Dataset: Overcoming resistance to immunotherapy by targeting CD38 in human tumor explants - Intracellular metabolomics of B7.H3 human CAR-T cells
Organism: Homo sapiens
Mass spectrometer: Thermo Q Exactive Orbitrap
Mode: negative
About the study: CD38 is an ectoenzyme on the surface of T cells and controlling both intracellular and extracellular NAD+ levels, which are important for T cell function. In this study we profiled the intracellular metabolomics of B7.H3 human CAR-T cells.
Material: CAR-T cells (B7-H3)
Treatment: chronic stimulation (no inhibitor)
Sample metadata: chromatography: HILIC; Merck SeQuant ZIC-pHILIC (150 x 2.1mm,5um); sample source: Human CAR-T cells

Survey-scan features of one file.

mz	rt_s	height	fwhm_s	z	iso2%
139.015	14	2.9e5	5	-	-
108.056	14	2.9e5	5	-	-
198.078	14	2.9e5	5	-	-
112.015	14	2.9e5	5	-	-
173.083	14	2.7e5	7	-	-
189.041	14	2.7e5	6	-	-
201.078	14	2.7e5	5	-	-
200.057	14	2.6e5	5	-	-
126.019	14	2.6e5	5	-	-
292.891	14	2.6e5	6	-	-
158.036	14	2.6e5	5	-	-
217.073	14	2.5e5	11	-	-
135.056	14	2.5e5	5	-	-
159.031	14	2.5e5	5	-	-
194.940	14	2.5e5	5	-	-
144.056	14	2.4e5	7	-	-
158.047	14	2.3e5	5	-	-
116.025	14	2.3e5	5	-	-
146.072	14	2.3e5	5	-	-
184.062	14	2.3e5	6	-	-
100.004	14	2.2e5	5	-	-
185.047	14	2.2e5	5	-	-
112.040	14	2.1e5	5	-	-
200.094	14	2.1e5	6	-	-
163.026	14	1.9e5	6	-	-
134.072	14	1.9e5	6	-	-
117.021	14	1.9e5	7	-	-
115.051	14	1.9e5	6	-	-
241.084	14	1.8e5	7	-	-
208.072	14	1.8e5	5	-	-
151.026	14	1.8e5	7	-	-
199.062	14	1.8e5	6	-	-
175.062	25	1.4e6	5	-	-
157.052	25	1.4e6	5	-	-
120.056	25	1.3e6	5	-	-
159.067	25	1.2e6	5	-	-
147.067	25	1.1e6	5	-	-
130.041	25	1.1e6	5	-	-
119.025	25	1.0e6	5	-	-
189.078	25	9.8e5	8	-	-
124.051	25	9.7e5	5	-	-
162.067	25	9.6e5	5	-	-
202.073	25	9.5e5	5	-	-
149.047	25	9.2e5	5	-	-
150.067	25	9.0e5	5	-	-
232.924	25	8.8e5	5	-	-
177.078	25	8.8e5	5	-	-
161.047	25	8.3e5	5	-	-
187.062	25	8.2e5	5	-	-
164.046	25	8.2e5	5	-	-
186.078	25	8.1e5	5	-	-
173.047	25	8.0e5	5	-	-
160.051	25	8.0e5	5	-	-
121.041	25	7.9e5	5	-	-
137.035	25	7.5e5	5	-	-
179.057	25	7.5e5	5	-	-
172.063	25	7.4e5	5	-	-
150.031	25	7.0e5	5	-	-
216.089	25	6.9e5	8	-	-
214.073	25	6.8e5	5	-	-
123.056	25	6.7e5	5	-	-
146.036	25	6.6e5	5	-	-
125.035	25	6.6e5	5	-	-
191.057	25	6.5e5	6	-	-
166.062	25	6.5e5	5	-	-
105.046	25	6.3e5	5	-	-
152.046	25	6.0e5	5	-	-
193.073	25	5.8e5	5	-	-
123.020	25	5.7e5	5	-	-
178.062	25	5.7e5	6	-	-
198.078	25	5.6e5	5	-	-
205.073	25	5.5e5	8	-	-
190.073	25	5.5e5	6	-	-
135.067	25	5.4e5	5	-	-
120.020	25	5.4e5	5	-	-
188.058	25	5.3e5	6	-	-
146.072	25	5.3e5	5	-	-
176.046	25	5.3e5	5	-	-
201.078	25	5.2e5	5	-	-
200.094	25	5.2e5	7	-	-
228.089	25	5.1e5	5	-	-
144.057	25	5.0e5	5	-	-
184.063	25	5.0e5	8	-	-
204.089	25	4.9e5	5	-	-
232.084	25	4.8e5	10	-	-
138.031	25	4.8e5	5	-	-
200.058	25	4.7e5	5	-	-
159.031	25	4.7e5	5	-	-
158.047	25	4.6e5	5	-	-
135.031	25	4.6e5	5	-	-
203.057	25	4.5e5	5	-	-
174.067	25	4.4e5	6	-	-
218.068	25	4.3e5	6	-	-
243.100	25	4.3e5	5	-	-
151.051	25	4.3e5	5	-	-
217.073	25	4.3e5	7	-	-
135.020	25	4.2e5	5	-	-
177.042	25	4.1e5	5	-	-
162.031	25	4.1e5	5	-	-
158.036	25	4.1e5	5	-	-
